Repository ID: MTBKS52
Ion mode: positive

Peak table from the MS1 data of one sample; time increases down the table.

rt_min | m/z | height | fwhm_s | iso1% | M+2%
15.31 | 540.556 | 3.2e1 | 3 | - | -
15.31 | 606.607 | 2.7e1 | 7 | - | -
15.31 | 103.962 | 2.0e1 | 7 | - | -
15.31 | 512.516 | 1.8e1 | 3 | - | -
15.31 | 577.562 | 1.7e1 | 4 | - | -
15.31 | 183.967 | 1.3e1 | 6 | - | -
15.31 | 647.639 | 1.3e1 | 5 | - | -
15.31 | 154.972 | 1.2e1 | 4 | - | -
15.31 | 480.458 | 1.1e1 | 6 | - | -
15.31 | 215.896 | 8.1e0 | 4 | - | -
15.32 | 101.012 | 3.7e1 | 27 | - | -
15.32 | 554.572 | 3.1e1 | 9 | 43 | -
15.32 | 538.549 | 2.8e1 | 5 | - | -
15.32 | 522.507 | 2.5e1 | 4 | - | -
15.32 | 244.894 | 2.4e1 | 5 | - | -
15.32 | 537.150 | 9.1e0 | 5 | - | -
15.33 | 572.534 | 1.9e1 | 3 | - | -
15.33 | 494.830 | 1.9e1 | 5 | - | -
15.33 | 521.503 | 1.6e1 | 6 | - | -
15.33 | 716.190 | 1.0e1 | 3 | - | -
15.33 | 101.970 | 1.0e1 | 4 | - | -
15.33 | 185.121 | 9.1e0 | 5 | - | -
15.33 | 688.676 | 8.7e0 | 7 | - | -
15.34 | 498.515 | 1.5e1 | 4 | - | -
15.34 | 113.966 | 1.4e1 | 6 | - | -
15.34 | 541.223 | 1.4e1 | 3 | - | -
15.35 | 313.277 | 2.4e1 | 3 | - | -
15.35 | 256.920 | 2.0e1 | 4 | - | -
15.35 | 607.594 | 1.6e1 | 5 | - | -
15.35 | 575.551 | 1.6e1 | 5 | - | -
15.35 | 102.507 | 1.4e1 | 5 | - | -
15.35 | 113.521 | 1.3e1 | 5 | - | -
15.35 | 125.977 | 1.2e1 | 9 | - | -
15.35 | 645.636 | 1.1e1 | 3 | - | -
15.35 | 111.285 | 1.1e1 | 7 | - | -
15.36 | 650.669 | 2.1e1 | 4 | - | -
15.36 | 656.613 | 1.5e1 | 5 | - | -
15.36 | 698.657 | 1.1e1 | 5 | - | -
15.36 | 560.524 | 2.8e1 | 10 | - | -
15.36 | 508.497 | 2.1e1 | 7 | - | -
15.36 | 484.500 | 1.7e1 | 3 | - | -
15.36 | 513.527 | 1.0e1 | 4 | - | -
15.36 | 643.592 | 8.1e0 | 8 | - | -
15.37 | 595.605 | 1.2e1 | 5 | - | -
15.37 | 124.972 | 1.2e1 | 5 | - | -
15.37 | 633.631 | 1.0e1 | 3 | - | -
15.38 | 674.673 | 1.6e1 | 4 | - | -
15.38 | 581.607 | 1.6e1 | 5 | - | -
15.38 | 182.192 | 1.4e1 | 3 | - | -
15.38 | 567.565 | 1.1e1 | 5 | - | -
15.38 | 136.028 | 1.0e1 | 8 | - | -
15.39 | 146.983 | 3.1e1 | 11 | - | -
15.39 | 496.480 | 1.9e1 | 8 | - | -
15.39 | 645.613 | 1.0e1 | 4 | - | -
15.39 | 111.283 | 8.7e0 | 14 | - | -
15.39 | 701.673 | 6.1e0 | 4 | - | -
15.40 | 165.992 | 3.3e1 | 4 | - | -
15.40 | 620.624 | 3.0e1 | 6 | - | -
15.40 | 507.280 | 2.4e1 | 10 | - | -
15.40 | 650.651 | 2.4e1 | 7 | - | -
15.40 | 644.619 | 1.6e1 | 5 | - | -
15.41 | 566.570 | 3.8e1 | 7 | - | -
15.41 | 596.620 | 2.5e1 | 6 | - | -
15.41 | 597.632 | 1.1e1 | 7 | - | -
15.41 | 391.297 | 7.1e0 | 3 | - | -
15.42 | 142.992 | 3.1e1 | 5 | - | -
15.42 | 494.485 | 2.2e1 | 4 | - | -
15.42 | 646.635 | 1.9e1 | 4 | - | -
15.42 | 217.105 | 8.2e0 | 5 | - | -
15.42 | 282.905 | 7.1e0 | 5 | - | -
15.42 | 543.462 | 6.1e0 | 5 | - | -
15.42 | 453.789 | 2.7e1 | 8 | - | -
15.42 | 586.526 | 1.6e1 | 5 | - | -
15.42 | 704.716 | 9.0e0 | 4 | - | -
15.42 | 100.075 | 8.1e0 | 6 | - | -
15.43 | 552.559 | 3.7e1 | 8 | - | -
15.43 | 241.891 | 1.6e1 | 4 | - | -
15.44 | 568.571 | 2.7e1 | 6 | - | -
15.44 | 551.543 | 2.0e1 | 7 | - | -
15.44 | 258.906 | 1.2e1 | 6 | - | -
15.45 | 138.981 | 2.9e1 | 25 | - | -
15.45 | 101.511 | 2.8e1 | 16 | - | -
15.45 | 547.507 | 1.6e1 | 4 | - | -
15.45 | 635.653 | 1.6e1 | 5 | - | -
15.46 | 548.522 | 2.7e1 | 6 | - | -
15.46 | 537.511 | 1.9e1 | 3 | - | -
15.46 | 521.496 | 1.3e1 | 5 | - | -
15.47 | 145.961 | 3.9e1 | 7 | - | -
15.47 | 245.891 | 3.4e1 | 4 | - | -
15.47 | 607.596 | 1.7e1 | 9 | - | -
15.47 | 928.255 | 8.1e0 | 6 | - | -
15.47 | 524.524 | 3.1e1 | 7 | - | -
15.47 | 650.675 | 2.3e1 | 9 | - | -
15.47 | 660.643 | 1.9e1 | 10 | - | -
15.47 | 247.884 | 1.2e1 | 11 | - | -
15.48 | 614.560 | 1.5e1 | 10 | - | -
15.48 | 156.994 | 1.3e1 | 4 | - | -
15.49 | 146.987 | 2.8e1 | 15 | - | -
15.49 | 616.592 | 1.8e1 | 3 | - | -
15.49 | 124.970 | 1.2e1 | 7 | - | -
15.49 | 187.983 | 1.0e1 | 4 | - | -
15.50 | 536.529 | 3.5e1 | 14 | - | -
15.50 | 662.665 | 2.0e1 | 4 | - | -
15.50 | 512.519 | 1.7e1 | 4 | - | -
15.50 | 273.170 | 1.0e1 | 3 | - | -
15.50 | 699.621 | 8.1e0 | 4 | - | -
15.51 | 622.640 | 3.1e1 | 5 | - | -
15.51 | 610.636 | 2.7e1 | 2 | - | -
15.51 | 188.979 | 8.6e0 | 6 | - | -
15.51 | 742.716 | 5.1e0 | 3 | - | -
15.52 | 138.985 | 2.7e1 | 12 | - | -
15.52 | 508.496 | 2.2e1 | 5 | - | -
15.52 | 602.580 | 2.2e1 | 4 | - | -
15.52 | 676.694 | 1.6e1 | 3 | - | -
15.52 | 302.902 | 1.6e1 | 5 | - | -
15.53 | 606.598 | 3.6e1 | 4 | - | -
15.53 | 564.554 | 3.5e1 | 5 | - | -
15.53 | 114.018 | 2.1e1 | 14 | - | -
15.53 | 591.568 | 1.9e1 | 6 | - | -
15.53 | 456.466 | 1.1e1 | 8 | - | -
15.53 | 178.996 | 9.1e0 | 5 | - | -
15.53 | 632.632 | 2.6e1 | 5 | - | -
15.53 | 124.974 | 8.1e0 | 3 | - | -
15.53 | 126.965 | 5.1e0 | 3 | - | -
15.54 | 540.562 | 2.9e1 | 9 | - | -
15.54 | 534.512 | 2.7e1 | 4 | - | -
15.54 | 588.560 | 2.6e1 | 14 | - | -
15.54 | 508.486 | 2.2e1 | 5 | - | -
15.54 | 589.547 | 1.6e1 | 4 | - | -
15.56 | 568.588 | 2.9e1 | 9 | - | -
15.56 | 546.510 | 2.2e1 | 5 | - | -
15.56 | 577.567 | 2.0e1 | 4 | - | -
15.56 | 102.131 | 2.0e1 | 11 | - | -
15.56 | 638.644 | 1.9e1 | 5 | - | -
15.56 | 525.526 | 1.6e1 | 7 | - | -
15.56 | 224.997 | 9.1e0 | 5 | - | -
15.56 | 241.886 | 9.1e0 | 3 | - | -
15.56 | 158.963 | 8.9e0 | 5 | - | -
15.57 | 552.563 | 3.8e1 | 8 | - | -
15.57 | 604.585 | 3.0e1 | 10 | - | -
15.57 | 496.496 | 2.6e1 | 15 | - | -
15.57 | 165.995 | 2.4e1 | 11 | - | -
15.57 | 551.536 | 2.1e1 | 3 | - | -
15.57 | 638.666 | 1.8e1 | 6 | - | -
15.57 | 609.619 | 1.7e1 | 5 | - | -
15.57 | 629.603 | 1.1e1 | 3 | - | -
15.58 | 524.533 | 3.4e1 | 5 | - | -
15.58 | 715.203 | 2.4e1 | 5 | - | -
15.58 | 646.638 | 2.3e1 | 4 | - | -
15.58 | 528.554 | 1.5e1 | 4 | - | -
15.58 | 549.532 | 2.0e1 | 6 | - | -
15.58 | 708.503 | 5.1e0 | 4 | - | -
15.59 | 618.598 | 3.9e1 | 5 | - | -
15.59 | 550.545 | 3.1e1 | 4 | - | -
15.59 | 660.652 | 2.7e1 | 2 | - | -
15.59 | 579.575 | 1.9e1 | 7 | - | -
15.59 | 523.517 | 1.4e1 | 3 | - | -
15.59 | 484.503 | 1.1e1 | 6 | - | -
15.59 | 515.538 | 9.1e0 | 5 | - | -
15.60 | 101.013 | 2.8e1 | 9 | - | -
15.60 | 313.276 | 1.5e1 | 5 | - | -
15.60 | 690.703 | 1.5e1 | 2 | - | -
15.61 | 245.888 | 3.9e1 | 4 | - | -
15.61 | 186.980 | 3.7e1 | 4 | - | -
15.61 | 548.524 | 3.2e1 | 5 | - | -
15.61 | 602.568 | 2.4e1 | 9 | - | -
15.61 | 542.571 | 1.5e1 | 5 | - | -
15.62 | 522.517 | 2.9e1 | 4 | - | -
15.62 | 594.612 | 2.7e1 | 7 | - | -
15.62 | 510.511 | 2.7e1 | 3 | - | -
15.62 | 103.960 | 1.8e1 | 7 | - | -
15.62 | 656.634 | 1.5e1 | 3 | - | -
15.63 | 115.968 | 3.2e1 | 10 | - | -
15.63 | 542.571 | 1.5e1 | 5 | - | -
15.63 | 117.963 | 1.3e1 | 8 | - | -
15.63 | 285.920 | 1.2e1 | 8 | - | -
15.63 | 487.402 | 7.1e0 | 5 | - | -
15.63 | 172.992 | 6.1e0 | 3 | - | -
15.64 | 186.984 | 3.9e1 | 4 | - | -
15.64 | 553.551 | 2.3e1 | 11 | - | -
15.64 | 497.490 | 1.2e1 | 4 | - | -
15.64 | 149.933 | 4.1e0 | 4 | - | -
15.64 | 590.569 | 3.4e1 | 8 | - | -
15.64 | 636.646 | 2.9e1 | 4 | - | -
15.64 | 596.612 | 2.6e1 | 10 | - | -
15.64 | 678.710 | 2.4e1 | 5 | - | -
15.64 | 624.643 | 2.1e1 | 4 | - | -
15.64 | 468.441 | 1.3e1 | 6 | - | -
15.65 | 103.957 | 1.7e1 | 3 | - | -
15.65 | 642.603 | 1.4e1 | 3 | - | -
15.65 | 429.414 | 1.1e1 | 3 | - | -
15.65 | 157.093 | 8.1e0 | 4 | - | -
15.66 | 646.633 | 2.4e1 | 6 | 67 | -
15.66 | 628.583 | 2.3e1 | 3 | - | -
15.66 | 682.652 | 1.3e1 | 3 | - | -
15.66 | 733.733 | 7.1e0 | 5 | - | -
15.67 | 574.552 | 3.3e1 | 5 | - | -
15.67 | 470.481 | 1.4e1 | 5 | - | -
15.67 | 187.988 | 1.0e1 | 6 | - | -
15.68 | 526.544 | 2.7e1 | 6 | - | -
